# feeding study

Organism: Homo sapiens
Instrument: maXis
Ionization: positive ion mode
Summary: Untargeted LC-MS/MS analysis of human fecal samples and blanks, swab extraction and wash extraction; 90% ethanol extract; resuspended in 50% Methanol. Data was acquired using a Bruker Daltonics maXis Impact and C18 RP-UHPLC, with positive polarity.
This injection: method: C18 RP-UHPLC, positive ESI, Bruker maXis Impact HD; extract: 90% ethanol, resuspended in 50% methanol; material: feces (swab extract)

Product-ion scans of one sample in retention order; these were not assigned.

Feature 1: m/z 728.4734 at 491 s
peak_mz: 728.4650 385.1856 353.1596 351.1805 255.1257 237.1112 223.0937 221.1167 209.0788 197.0794 195.0988 181.0850 137.0579 123.0425
Relative: 1.000 0.086 0.072 0.075 0.088 0.085 0.089 0.083 0.135 0.085 0.076 0.093 0.113 0.125

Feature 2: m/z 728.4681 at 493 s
peak_mz: 728.4647 397.1852 385.1875 369.1913 329.1589 295.1558 255.1227 237.1096 223.0959 209.0792 181.0849 137.0583 131.0715 123.0430
Relative: 1.000 0.119 0.126 0.136 0.187 0.147 0.135 0.166 0.160 0.247 0.160 0.227 0.119 0.306

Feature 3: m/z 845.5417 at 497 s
peak_mz: 845.5378 842.4786 842.2311 809.5314 455.2259 397.1808 329.1595 255.1203 237.1112 209.0799 197.0788 181.0834 137.0583 131.0696
Relative: 1.000 0.101 0.059 0.081 0.043 0.050 0.047 0.042 0.056 0.056 0.054 0.056 0.048 0.139

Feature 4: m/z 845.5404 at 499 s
peak_mz: 845.5361 842.4776 842.2271 255.1212 237.1124 211.0958 209.0787 197.0789 181.0854 137.0567 131.0702 123.0416 117.0909 113.0592
Relative: 1.000 0.057 0.071 0.061 0.057 0.073 0.112 0.066 0.097 0.066 0.131 0.095 0.058 0.060

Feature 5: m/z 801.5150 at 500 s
peak_mz: 801.5099 798.2010 766.0002 765.4957 255.1204 251.1280 237.1096 209.0789 197.0774 181.0836 137.0570 131.0700 123.0421 117.0909
Relative: 1.000 0.081 0.051 0.081 0.058 0.053 0.055 0.054 0.064 0.068 0.065 0.117 0.084 0.065

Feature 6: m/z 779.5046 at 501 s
peak_mz: 779.4955 776.4388 776.1859 743.4895 403.1960 381.1899 295.1546 255.1223 197.0794 137.0571 131.0709 123.0808 123.0414 97.0641
Relative: 1.000 0.063 0.075 0.058 0.052 0.056 0.055 0.065 0.055 0.064 0.118 0.055 0.091 0.051

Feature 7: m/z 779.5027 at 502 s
peak_mz: 779.4979 776.6911 776.4429 776.1904 743.4859 311.1511 267.1230 255.1229 209.0778 195.0998 137.0571 131.0693 123.0806 123.0410
Relative: 1.000 0.053 0.070 0.061 0.052 0.050 0.049 0.060 0.079 0.053 0.055 0.076 0.057 0.075

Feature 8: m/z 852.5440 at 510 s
peak_mz: 852.5419 816.5320 415.1931 271.1198 253.1065 223.0942 197.0781 195.0977 181.0824 157.1237 137.0572 131.0708 123.0795 123.0425
Relative: 1.000 0.035 0.036 0.034 0.039 0.044 0.055 0.037 0.062 0.036 0.046 0.120 0.075 0.053

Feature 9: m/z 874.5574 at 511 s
peak_mz: 874.5552 441.2076 255.1188 251.1277 237.1101 209.0799 197.0764 195.0975 181.0823 137.0583 131.0691 123.0796 123.0397 113.0596
Relative: 1.000 0.058 0.091 0.060 0.074 0.099 0.073 0.054 0.074 0.080 0.132 0.058 0.060 0.057

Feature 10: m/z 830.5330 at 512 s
peak_mz: 830.5289 794.5184 381.1889 255.1201 223.0945 209.0778 197.0781 195.1006 181.0838 157.1228 131.0696 123.0816 123.0410 117.0900
Relative: 1.000 0.056 0.044 0.043 0.046 0.060 0.060 0.055 0.054 0.066 0.094 0.065 0.085 0.053

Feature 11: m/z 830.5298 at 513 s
peak_mz: 830.5261 459.2189 255.1192 237.1048 223.0931 209.0789 197.0773 195.1001 181.0841 157.1214 137.0574 131.0702 123.0413 97.0642
Relative: 1.000 0.056 0.046 0.063 0.066 0.052 0.063 0.078 0.056 0.046 0.104 0.172 0.143 0.061

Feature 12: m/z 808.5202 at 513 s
peak_mz: 808.5144 329.1562 255.1190 251.1226 237.1110 209.0791 197.0785 195.0998 181.0847 157.1214 137.0563 131.0686 123.0402 117.0915
Relative: 1.000 0.056 0.066 0.053 0.056 0.090 0.065 0.052 0.072 0.052 0.089 0.060 0.073 0.054

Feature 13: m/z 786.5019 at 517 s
peak_mz: 786.5009 385.1836 267.1186 237.1107 223.0967 209.0791 197.0759 195.0980 181.0822 139.0757 137.0568 131.0693 123.0798 123.0418
Relative: 1.000 0.080 0.092 0.093 0.087 0.099 0.093 0.105 0.074 0.086 0.117 0.085 0.097 0.118

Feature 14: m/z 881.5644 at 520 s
peak_mz: 881.5584 845.5543 255.1183 223.0931 209.0762 197.0786 181.0821 175.1324 137.0558 133.0851 131.0694 123.0405 117.0906 115.0745
Relative: 1.000 0.052 0.048 0.059 0.061 0.077 0.063 0.052 0.050 0.055 0.271 0.141 0.084 0.047

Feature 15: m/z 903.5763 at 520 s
peak_mz: 903.5719 901.0742 471.2173 293.1371 267.1187 237.1076 209.0766 197.0772 181.0824 137.0547 131.0694 123.0809 123.0417 97.0634
Relative: 1.000 0.051 0.051 0.053 0.084 0.048 0.053 0.080 0.086 0.058 0.176 0.059 0.065 0.047

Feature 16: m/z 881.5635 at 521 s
peak_mz: 881.5579 846.0487 845.5503 255.1164 237.1095 223.0912 209.0802 175.1320 133.0853 131.0699 123.0797 123.0409 117.0902 97.0655
Relative: 1.000 0.062 0.051 0.045 0.054 0.048 0.058 0.044 0.044 0.233 0.050 0.065 0.094 0.050

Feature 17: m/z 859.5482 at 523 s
peak_mz: 859.5437 824.0430 823.5327 499.2454 253.1021 237.1081 209.0782 197.0796 195.1000 181.0850 175.1315 137.0561 131.0704 123.0403
Relative: 1.000 0.039 0.046 0.039 0.067 0.054 0.055 0.044 0.039 0.052 0.041 0.060 0.118 0.077

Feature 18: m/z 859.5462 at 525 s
peak_mz: 859.5461 459.2189 443.2240 253.1020 237.1083 197.0769 193.0838 181.0834 157.1197 137.0562 131.0694 123.0401 117.0904 97.0640
Relative: 1.000 0.054 0.065 0.054 0.059 0.055 0.048 0.053 0.072 0.079 0.110 0.066 0.062 0.048

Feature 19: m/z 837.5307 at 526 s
peak_mz: 837.5274 835.5582 267.1179 255.1165 237.1068 211.0927 209.0769 197.0759 195.0963 181.0815 137.0560 131.0677 123.0393 115.0739
Relative: 1.000 0.044 0.051 0.059 0.043 0.069 0.070 0.071 0.064 0.057 0.058 0.102 0.072 0.044

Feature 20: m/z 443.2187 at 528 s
peak_mz: 441.3657 295.1453 287.2336 255.1169 237.1059 181.0824 179.1014 179.0659 177.0863 165.0874 137.0563 123.0792 123.0394 109.0997
Relative: 1.000 0.085 0.092 0.124 0.210 0.148 0.097 0.112 0.108 0.108 0.142 0.102 0.221 0.088

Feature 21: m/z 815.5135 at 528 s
peak_mz: 815.5121 425.2073 397.1744 255.1167 253.0999 237.1060 211.0900 209.0757 197.0741 181.0822 139.0719 137.0546 123.0785 123.0403
Relative: 1.000 0.073 0.078 0.106 0.074 0.110 0.093 0.113 0.093 0.103 0.068 0.089 0.073 0.152

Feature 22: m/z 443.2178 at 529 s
peak_mz: 441.3677 428.3602 295.1504 255.1186 237.1085 209.0755 197.0775 181.0818 177.0869 165.0882 139.0735 123.0778 123.0399 121.0981
Relative: 1.000 0.249 0.301 0.260 0.306 0.272 0.405 0.379 0.310 0.824 0.309 0.657 0.695 0.231

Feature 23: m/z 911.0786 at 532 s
peak_mz: 911.0750 908.4969 908.2590 875.0667 874.5663 455.2193 267.1168 211.0918 197.0758 195.0979 181.0802 131.0692 123.0388 117.0896
Relative: 1.000 0.063 0.054 0.046 0.047 0.044 0.044 0.056 0.069 0.050 0.053 0.147 0.065 0.081

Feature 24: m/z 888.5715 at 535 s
peak_mz: 888.5685 887.0300 886.4984 886.2536 471.2188 255.1206 209.0759 197.0779 195.0996 181.0833 137.0553 131.0703 123.0805 123.0400
Relative: 1.000 0.047 0.048 0.082 0.051 0.044 0.042 0.048 0.051 0.053 0.045 0.134 0.072 0.088

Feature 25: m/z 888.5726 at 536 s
peak_mz: 888.5718 886.5026 886.2499 885.9995 311.1509 237.1116 209.0782 197.0784 195.0993 181.0830 137.0565 131.0687 123.0801 123.0399
Relative: 1.000 0.072 0.069 0.052 0.059 0.108 0.076 0.096 0.076 0.082 0.050 0.133 0.064 0.055

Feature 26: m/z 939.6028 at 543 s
peak_mz: 939.5985 253.1027 233.1750 223.0925 209.0772 197.0783 181.0819 175.1311 157.1216 131.0692 123.0802 123.0394 117.0897 97.0632
Relative: 1.000 0.039 0.041 0.040 0.056 0.052 0.048 0.058 0.044 0.300 0.046 0.081 0.075 0.038

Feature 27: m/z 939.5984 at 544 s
peak_mz: 939.5996 937.6191 937.4736 443.2205 255.1167 251.1211 223.0926 211.0925 195.0974 175.1325 133.0849 131.0683 123.0781 123.0408
Relative: 1.000 0.049 0.047 0.050 0.073 0.051 0.046 0.068 0.061 0.055 0.048 0.137 0.080 0.079

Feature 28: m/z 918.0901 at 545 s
peak_mz: 918.0869 443.2223 369.1902 237.1065 223.0922 209.0783 197.0775 193.0802 181.0834 137.0575 131.0692 123.0785 123.0394 97.0637
Relative: 1.000 0.054 0.056 0.072 0.052 0.052 0.084 0.064 0.057 0.076 0.240 0.071 0.077 0.053

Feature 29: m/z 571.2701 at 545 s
peak_mz: 329.1559 325.1596 295.1476 267.1166 251.1235 237.1079 209.0775 197.0759 195.0988 193.0836 181.0823 137.0562 123.0784 123.0408
Relative: 0.552 0.455 0.369 0.430 0.346 0.485 0.600 0.324 0.505 0.380 0.875 0.534 0.318 1.000

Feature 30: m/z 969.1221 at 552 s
peak_mz: 969.1212 933.1144 475.2095 255.1205 209.0763 195.0980 193.1156 181.0805 175.1296 137.0555 131.0693 123.0406 117.0886 111.0800
Relative: 1.000 0.052 0.040 0.046 0.060 0.062 0.049 0.048 0.049 0.038 0.162 0.090 0.065 0.055

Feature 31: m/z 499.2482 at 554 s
peak_mz: 497.2615 295.1494 255.1194 237.1071 235.1282 223.0910 197.0763 195.0968 193.0826 181.0827 179.0668 137.0574 123.0791 123.0403
Relative: 0.269 0.301 0.430 0.542 0.297 0.359 0.355 0.511 0.331 0.690 0.329 0.484 0.419 1.000

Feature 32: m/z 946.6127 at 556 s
peak_mz: 946.6086 517.2603 497.2382 295.1496 293.1321 237.1115 197.0783 195.0970 181.0809 179.1039 157.1221 131.0699 123.0406 117.0893
Relative: 1.000 0.091 0.069 0.065 0.063 0.084 0.071 0.068 0.096 0.067 0.066 0.143 0.105 0.069

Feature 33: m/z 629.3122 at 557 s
peak_mz: 629.3080 341.1562 329.1544 325.1607 323.1475 311.1459 255.1196 237.1094 223.0927 209.0772 197.0763 181.0820 137.0571 123.0402
Relative: 0.402 0.592 0.998 0.404 0.425 0.403 0.395 0.639 0.415 0.433 0.450 0.587 0.464 1.000

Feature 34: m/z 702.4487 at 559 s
peak_mz: 702.4431 678.1002 329.1581 267.1190 255.1209 237.1088 209.0778 197.0771 195.0978 181.0819 137.0559 131.0687 123.0803 123.0420
Relative: 1.000 0.207 0.261 0.147 0.240 0.151 0.214 0.187 0.158 0.180 0.169 0.238 0.162 0.221

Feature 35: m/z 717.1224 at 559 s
peak_mz: 717.1203 693.1142 692.7751 341.1549 329.1552 255.1203 237.1088 209.0766 197.0778 181.0824 137.0562 131.0695 123.0801 123.0407
Relative: 1.000 0.117 0.126 0.142 0.137 0.177 0.114 0.186 0.128 0.169 0.163 0.174 0.131 0.151

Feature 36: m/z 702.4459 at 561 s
peak_mz: 702.4442 678.1020 385.1834 341.1556 329.1559 255.1198 237.1091 209.0784 197.0774 195.0995 181.0823 137.0562 131.0695 123.0411
Relative: 1.000 0.193 0.159 0.131 0.172 0.131 0.141 0.160 0.143 0.127 0.169 0.148 0.203 0.213

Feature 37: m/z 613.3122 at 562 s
peak_mz: 341.1587 329.1572 313.1609 311.1452 295.1518 251.1248 237.1075 221.1139 209.0776 197.0764 195.0987 181.0833 137.0570 123.0407
Relative: 0.474 0.959 0.419 0.599 0.570 0.417 0.623 0.404 0.786 0.417 0.605 1.000 0.614 0.962

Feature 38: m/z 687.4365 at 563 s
peak_mz: 687.4327 663.7640 369.1858 329.1560 255.1208 237.1079 223.0927 209.0771 195.0986 181.0833 137.0556 131.0693 123.0414 117.0910
Relative: 1.000 0.184 0.177 0.291 0.264 0.258 0.170 0.193 0.276 0.285 0.293 0.277 0.386 0.216

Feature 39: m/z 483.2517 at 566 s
peak_mz: 483.2561 481.2668 251.1253 237.1086 223.0920 209.0774 195.0982 193.0818 181.0833 177.0878 123.0803 123.0405 109.1004 97.0634
Relative: 0.396 0.437 0.448 1.000 0.424 0.693 0.314 0.438 0.557 0.308 0.573 0.624 0.332 0.318

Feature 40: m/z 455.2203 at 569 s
peak_mz: 455.2237 453.2083 325.1582 267.1160 255.1177 251.1244 237.1069 209.0780 197.0777 195.0988 193.0824 137.0563 123.0795 123.0405
Relative: 0.458 0.291 0.285 0.521 0.293 0.480 0.419 0.580 0.391 0.288 0.429 0.365 0.556 1.000

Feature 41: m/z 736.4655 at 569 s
peak_mz: 736.4626 712.7902 712.4579 712.1237 223.0945 209.0762 197.0758 195.0959 181.0813 137.0560 131.0695 123.0789 123.0405 117.0896
Relative: 1.000 0.127 0.248 0.121 0.130 0.114 0.173 0.121 0.192 0.143 0.263 0.119 0.261 0.237

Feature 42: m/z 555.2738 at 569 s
peak_mz: 311.1432 295.1508 253.1019 251.1248 237.1066 235.1311 209.0791 197.0772 195.0995 193.0827 181.0812 137.0562 123.0791 123.0407
Relative: 0.318 0.461 0.361 0.380 0.752 0.392 0.384 0.349 0.323 0.296 0.559 0.372 0.341 1.000

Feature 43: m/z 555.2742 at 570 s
peak_mz: 311.1438 295.1518 255.1182 237.1087 209.0761 197.0784 195.0982 193.0833 181.0828 139.0734 137.0572 123.0796 123.0402 109.1008
Relative: 0.350 0.316 0.357 0.481 0.446 0.358 0.497 0.319 0.967 0.329 0.369 0.410 1.000 0.391

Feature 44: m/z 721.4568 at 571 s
peak_mz: 721.4535 698.1204 697.7817 697.4514 403.1921 255.1194 237.1090 209.0771 197.0770 175.1325 131.0691 123.0794 123.0410 117.0896
Relative: 1.000 0.160 0.149 0.147 0.149 0.148 0.159 0.167 0.144 0.163 0.269 0.186 0.319 0.221

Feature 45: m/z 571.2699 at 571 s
peak_mz: 329.1547 325.1593 311.1437 295.1508 253.1016 251.1229 237.1091 209.0777 197.0766 195.0978 193.0820 181.0824 137.0550 123.0410
Relative: 0.735 0.534 0.522 0.507 0.462 0.513 0.770 0.720 0.659 0.538 0.532 0.768 0.572 1.000

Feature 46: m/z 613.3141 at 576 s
peak_mz: 611.3279 423.3593 341.1594 329.1564 311.1460 295.1484 237.1095 209.0781 197.0782 193.0817 181.0818 137.0563 123.0802 123.0421
Relative: 0.412 0.403 0.539 0.802 0.586 0.575 0.644 0.551 0.600 0.427 0.732 0.523 0.506 1.000

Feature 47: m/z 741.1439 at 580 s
peak_mz: 741.1390 717.4694 717.1326 716.7985 381.1870 237.1078 209.0785 197.0767 181.0845 175.1321 131.0695 123.0794 123.0411 117.0907
Relative: 1.000 0.124 0.154 0.160 0.121 0.159 0.149 0.124 0.108 0.174 0.223 0.092 0.173 0.178

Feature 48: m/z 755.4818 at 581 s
peak_mz: 755.4818 731.8060 731.4739 255.1212 237.1090 223.0945 209.0779 197.0780 195.0994 181.0834 175.1332 123.0796 123.0406 117.0905
Relative: 1.000 0.196 0.200 0.214 0.233 0.197 0.330 0.223 0.235 0.240 0.248 0.244 0.309 0.207

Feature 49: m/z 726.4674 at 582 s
peak_mz: 726.4639 702.7886 702.1226 255.1199 237.1105 209.0782 197.0781 195.0984 181.0832 175.1318 137.0573 131.0696 123.0793 123.0406
Relative: 1.000 0.189 0.247 0.183 0.245 0.231 0.270 0.175 0.300 0.207 0.248 0.373 0.178 0.392

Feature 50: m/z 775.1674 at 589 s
peak_mz: 775.1629 751.1624 750.8182 329.1575 255.1197 237.1100 197.0777 195.0994 181.0826 175.1339 131.0697 123.0795 123.0417 117.0900
Relative: 1.000 0.140 0.117 0.118 0.119 0.115 0.186 0.113 0.152 0.175 0.295 0.122 0.188 0.257

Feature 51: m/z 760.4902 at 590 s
peak_mz: 760.4863 736.4835 736.1460 385.1831 255.1194 209.0780 197.0777 195.0989 181.0836 175.1322 131.0701 123.0795 123.0410 117.0905
Relative: 1.000 0.165 0.156 0.190 0.163 0.227 0.201 0.176 0.201 0.245 0.340 0.218 0.207 0.179

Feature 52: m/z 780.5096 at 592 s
peak_mz: 780.5059 255.1211 237.1093 209.0784 197.0792 181.0824 179.1053 175.1324 137.0572 131.0694 123.0793 123.0412 117.0902 99.0802
Relative: 1.000 0.150 0.154 0.122 0.141 0.128 0.102 0.132 0.180 0.138 0.137 0.203 0.187 0.098

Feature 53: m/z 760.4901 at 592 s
peak_mz: 760.4870 267.1230 255.1208 237.1095 209.0788 197.0763 181.0835 175.1330 157.1216 137.0562 131.0698 123.0802 123.0411 117.0907
Relative: 1.000 0.197 0.230 0.222 0.201 0.321 0.215 0.257 0.178 0.226 0.253 0.198 0.336 0.355

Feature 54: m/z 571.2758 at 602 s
peak_mz: 569.2946 329.1578 325.1582 311.1461 295.1537 267.1216 237.1082 209.0790 197.0805 195.1001 181.0842 137.0567 123.0805 123.0412
Relative: 0.385 0.673 0.492 0.543 0.363 0.390 0.377 0.738 0.437 0.399 0.745 0.682 0.658 1.000

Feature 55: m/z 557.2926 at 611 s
peak_mz: 555.2769 538.5190 295.1542 270.2792 255.1222 251.1277 237.1088 209.0788 197.0781 195.1005 181.0835 179.1068 123.0799 123.0416
Relative: 0.410 0.446 0.500 0.444 0.529 0.408 0.601 0.385 0.584 0.890 0.813 0.415 0.969 1.000

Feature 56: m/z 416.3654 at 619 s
peak_mz: 416.3658 205.1235 192.1112 191.1071 177.0913 165.0906 164.0833 163.0749 152.0806 151.0752 150.0676 123.0807 122.0726 97.0643
Relative: 0.207 0.031 0.027 0.192 0.064 0.024 0.033 0.026 0.141 1.000 0.151 0.064 0.022 0.027

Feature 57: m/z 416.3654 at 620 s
peak_mz: 416.3658 205.1219 192.1109 191.1068 177.0919 165.0898 164.0836 163.0759 152.0807 151.0755 150.0674 135.0807 123.0797 122.0717
Relative: 0.205 0.030 0.025 0.197 0.066 0.022 0.028 0.021 0.151 1.000 0.166 0.028 0.046 0.022

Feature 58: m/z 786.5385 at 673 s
peak_mz: 664.4608 663.4581 608.3973 607.3938 552.3372 551.3326 496.2715 495.2712 237.1118 195.1010 125.0894 124.0869 123.0810 123.0436
Relative: 0.212 0.351 0.249 0.367 0.134 0.397 0.119 0.309 0.078 0.111 0.092 1.000 0.129 0.121

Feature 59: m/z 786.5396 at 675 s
peak_mz: 664.4592 663.4606 608.3985 607.3958 552.3361 551.3339 496.2773 495.2702 439.2108 387.2056 255.1226 125.0920 124.0873 122.0967
Relative: 0.163 0.324 0.187 0.386 0.158 0.424 0.107 0.304 0.052 0.052 0.061 0.071 1.000 0.065

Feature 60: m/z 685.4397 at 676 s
peak_mz: 685.4408 385.1872 381.1945 329.1588 311.1502 255.1264 237.1115 197.0774 195.0990 179.1057 137.0575 124.0871 123.0818 123.0420
Relative: 1.000 0.054 0.061 0.094 0.082 0.051 0.078 0.061 0.052 0.055 0.052 0.057 0.120 0.050

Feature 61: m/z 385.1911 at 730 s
peak_mz: 385.1921 255.1254 253.1101 237.1135 225.0775 223.0973 197.0801 193.0880 183.0677 181.0856 137.0602 125.0224 123.0432 121.0646
Relative: 0.145 1.000 0.266 0.294 0.181 0.174 0.168 0.170 0.288 0.261 0.300 0.158 0.530 0.207

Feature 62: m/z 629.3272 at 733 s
peak_mz: 629.3306 341.1627 329.1638 323.1544 311.1513 255.1255 237.1122 209.0853 197.0810 195.1027 181.0867 179.0720 137.0586 123.0436
Relative: 0.226 0.288 1.000 0.286 0.315 0.412 0.245 0.355 0.468 0.251 0.542 0.247 0.276 0.568

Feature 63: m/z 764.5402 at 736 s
peak_mz: 764.5400 762.7712 762.5272 762.2715 403.2033 387.2068 385.1895 311.1564 211.0983 209.0831 197.0828 181.0868 137.0595 123.0435
Relative: 1.000 0.118 0.111 0.137 0.099 0.100 0.090 0.086 0.088 0.140 0.104 0.102 0.093 0.195

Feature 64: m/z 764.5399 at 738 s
peak_mz: 764.5403 762.5244 762.2634 385.1894 329.1656 255.1277 253.1100 223.0984 211.0996 209.0847 197.0820 181.0865 137.0600 123.0445
Relative: 1.000 0.068 0.062 0.060 0.068 0.107 0.059 0.059 0.059 0.069 0.108 0.102 0.061 0.100

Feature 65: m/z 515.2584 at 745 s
peak_mz: 513.2827 269.1425 267.1268 255.1282 253.1104 251.1318 237.1159 209.0827 197.0859 195.1044 181.0882 179.0719 137.0600 123.0438
Relative: 0.290 0.285 0.428 0.307 0.279 0.260 0.449 0.580 0.382 0.271 0.542 0.306 0.463 1.000

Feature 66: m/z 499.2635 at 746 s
peak_mz: 499.2656 325.1699 255.1258 251.1306 237.1156 235.1335 223.0999 209.0843 195.1034 193.0890 181.0873 179.1076 137.0601 123.0438
Relative: 0.394 0.353 0.360 0.418 0.702 0.455 0.586 0.499 0.581 0.493 0.893 0.375 0.646 1.000

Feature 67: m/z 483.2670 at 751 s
peak_mz: 483.2731 481.2849 481.2529 295.1577 251.1325 237.1149 235.1336 223.0977 209.0844 195.1023 193.0872 181.0865 179.0729 123.0451
Relative: 0.282 0.325 0.307 0.472 0.304 0.763 0.343 0.555 0.398 0.323 0.317 0.538 0.407 1.000

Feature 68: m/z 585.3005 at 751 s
peak_mz: 341.1667 329.1634 311.1541 295.1588 255.1284 253.1094 237.1177 211.0996 209.0848 197.0819 195.1041 181.0877 137.0609 123.0441
Relative: 0.462 1.000 0.542 0.411 0.372 0.328 0.513 0.327 0.422 0.628 0.398 0.542 0.566 0.803

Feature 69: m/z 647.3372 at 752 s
peak_mz: 647.3424 345.1614 341.1669 329.1642 311.1564 295.1600 255.1253 209.0819 197.0840 195.1050 183.0695 181.0885 137.0600 123.0437
Relative: 0.217 0.225 0.280 1.000 0.304 0.285 0.443 0.317 0.538 0.287 0.242 0.321 0.406 0.534

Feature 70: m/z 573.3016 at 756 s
peak_mz: 329.1654 311.1540 267.1273 255.1273 251.1324 237.1166 209.0828 197.0844 195.1031 193.0885 181.0871 179.0725 137.0609 123.0440
Relative: 0.727 0.375 0.556 0.448 0.297 0.448 0.524 0.658 0.484 0.368 0.693 0.396 0.591 1.000

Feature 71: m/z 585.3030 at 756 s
peak_mz: 341.1637 329.1672 311.1544 295.1599 267.1273 255.1279 237.1154 211.0992 209.0837 197.0838 195.1038 181.0879 137.0601 123.0448
Relative: 0.457 0.829 0.524 0.493 0.458 0.470 0.471 0.388 0.456 0.813 0.417 1.000 0.426 0.829

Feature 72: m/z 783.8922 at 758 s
peak_mz: 783.8902 385.1891 329.1675 295.1601 255.1281 251.1319 237.1165 211.0974 209.0840 197.0829 193.0885 181.0880 137.0596 123.0438
Relative: 1.000 0.079 0.053 0.053 0.090 0.057 0.080 0.057 0.081 0.104 0.051 0.080 0.084 0.084

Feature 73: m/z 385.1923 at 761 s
peak_mz: 255.1267 237.1161 223.1018 209.0823 197.0834 195.1025 183.0668 181.0885 179.0722 165.0558 137.0616 125.0235 123.0446 121.0647
Relative: 1.000 0.414 0.282 0.200 0.337 0.172 0.521 0.335 0.216 0.160 0.236 0.228 0.722 0.235

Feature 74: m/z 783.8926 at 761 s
peak_mz: 783.8925 780.2874 397.1968 369.1957 329.1635 295.1606 255.1269 237.1153 209.0839 197.0822 195.1039 181.0883 137.0608 123.0441
Relative: 1.000 0.067 0.050 0.056 0.051 0.056 0.095 0.051 0.097 0.069 0.058 0.061 0.072 0.088

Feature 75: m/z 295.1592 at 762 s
peak_mz: 295.1584 293.1833 293.1440 249.1174 238.1214 237.1145 235.0992 221.1201 195.1020 181.0900 180.0749 179.0720 137.0592 123.0454
Relative: 0.192 0.113 0.176 0.077 0.167 1.000 0.146 0.139 0.207 0.089 0.083 0.923 0.081 0.238

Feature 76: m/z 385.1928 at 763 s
peak_mz: 385.1908 383.2092 255.1266 253.1101 237.1149 223.0995 197.0827 195.1040 193.0895 183.0667 181.0891 179.0710 137.0615 123.0441
Relative: 0.163 0.177 1.000 0.214 0.389 0.259 0.288 0.159 0.171 0.587 0.315 0.345 0.305 0.736

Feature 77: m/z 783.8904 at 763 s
peak_mz: 783.8922 780.5366 425.2252 387.2100 295.1584 267.1280 255.1266 237.1150 211.1006 209.0846 197.0842 181.0881 137.0603 123.0445
Relative: 1.000 0.075 0.064 0.063 0.064 0.068 0.097 0.072 0.058 0.098 0.114 0.080 0.079 0.154

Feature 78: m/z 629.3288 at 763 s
peak_mz: 329.1653 325.1681 323.1541 311.1552 255.1272 253.1109 237.1140 211.0975 209.0836 197.0830 195.1054 181.0880 137.0605 123.0435
Relative: 1.000 0.356 0.369 0.443 0.567 0.395 0.354 0.334 0.638 0.515 0.572 0.663 0.485 0.596

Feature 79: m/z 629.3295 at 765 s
peak_mz: 341.1656 329.1665 323.1559 311.1545 267.1284 255.1260 237.1153 209.0832 197.0839 195.1041 193.0890 183.0664 137.0604 123.0440
Relative: 0.385 1.000 0.452 0.518 0.396 0.424 0.438 0.651 0.499 0.481 0.398 0.460 0.359 0.943

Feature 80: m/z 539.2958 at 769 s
peak_mz: 537.2734 295.1632 293.1432 267.1270 237.1169 235.1360 223.0984 209.0834 197.0840 195.1057 193.0896 181.0874 137.0601 123.0449
Relative: 0.332 0.641 0.361 0.399 0.666 0.419 0.437 0.526 0.313 0.477 0.351 0.582 0.353 1.000

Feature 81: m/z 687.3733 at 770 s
peak_mz: 685.4553 385.1946 381.1966 369.1975 341.1677 329.1671 255.1279 237.1171 209.0837 197.0845 195.1045 181.0875 137.0615 123.0441
Relative: 0.552 0.520 0.431 0.386 0.448 1.000 0.531 0.399 0.530 0.483 0.383 0.520 0.584 0.711

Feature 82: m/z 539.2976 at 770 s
peak_mz: 539.3002 295.1584 267.1260 251.1333 237.1171 235.1364 221.1228 209.0853 195.1044 193.0886 181.0874 163.0749 137.0602 123.0449
Relative: 0.246 0.551 0.280 0.340 0.668 0.292 0.279 0.511 0.381 0.313 0.473 0.241 0.250 1.000

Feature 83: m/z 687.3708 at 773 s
peak_mz: 685.4556 385.1942 381.2003 341.1658 329.1661 325.1699 311.1551 255.1276 209.0857 197.0829 195.1065 181.0873 137.0603 123.0445
Relative: 0.360 0.517 0.321 0.386 0.852 0.315 0.494 0.482 0.417 0.545 0.293 0.535 0.323 1.000

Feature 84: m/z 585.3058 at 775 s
peak_mz: 339.1493 329.1656 311.1563 295.1575 295.1252 255.1267 237.1154 223.1008 209.0842 197.0834 195.1037 181.0876 137.0600 123.0446
Relative: 0.276 0.626 0.490 0.286 0.302 0.482 0.549 0.346 0.482 0.512 0.313 0.469 0.549 1.000

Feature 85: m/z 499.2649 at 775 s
peak_mz: 499.2691 497.2831 295.1594 267.1264 251.1317 237.1161 223.0989 209.0829 197.0842 195.1050 193.0867 181.0889 137.0612 123.0448
Relative: 0.309 0.345 0.345 0.339 0.351 0.752 0.318 0.329 0.552 0.525 0.393 0.688 0.392 1.000

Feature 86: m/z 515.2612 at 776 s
peak_mz: 513.2755 295.1601 283.1226 267.1282 255.1261 237.1168 223.0994 211.1010 209.0830 197.0837 181.0883 179.1094 137.0606 123.0444
Relative: 0.375 0.384 0.385 0.549 0.379 0.591 0.358 0.342 0.669 0.657 0.397 0.331 0.587 1.000

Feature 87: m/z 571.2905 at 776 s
peak_mz: 569.3077 329.1662 311.1558 295.1609 267.1301 255.1276 251.1333 237.1162 223.0996 209.0847 195.1051 181.0882 137.0608 123.0452
Relative: 0.368 0.744 0.429 0.501 0.371 0.557 0.391 0.653 0.581 0.609 0.368 0.591 0.547 1.000

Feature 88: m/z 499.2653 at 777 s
peak_mz: 311.1531 295.1585 255.1294 237.1170 223.1001 209.0843 197.0840 195.1043 193.0878 181.0882 179.0734 137.0600 123.0444 121.0666
Relative: 0.337 0.521 0.425 0.729 0.449 0.412 0.307 0.386 0.358 0.576 0.447 0.343 1.000 0.337

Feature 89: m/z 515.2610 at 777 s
peak_mz: 513.2779 325.1710 267.1275 255.1299 253.1122 251.1335 237.1168 223.0993 209.0852 197.0853 195.1046 181.0899 137.0603 123.0449
Relative: 0.232 0.230 0.282 0.256 0.256 0.344 0.375 0.295 0.523 0.373 0.363 0.493 0.341 1.000

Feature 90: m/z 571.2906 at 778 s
peak_mz: 329.1658 295.1599 267.1275 255.1272 253.1118 237.1164 235.1400 223.0984 209.0838 197.0832 195.1047 181.0892 137.0615 123.0452
Relative: 0.576 0.407 0.449 0.541 0.375 0.484 0.311 0.356 0.504 0.412 0.376 0.489 0.447 1.000

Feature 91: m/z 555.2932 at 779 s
peak_mz: 553.3040 311.1551 295.1620 295.1213 267.1279 251.1329 237.1165 235.1378 209.0822 195.1051 181.0884 179.0730 137.0606 123.0445
Relative: 0.356 0.386 0.456 0.275 0.281 0.299 0.549 0.340 0.466 0.346 0.562 0.393 0.322 1.000
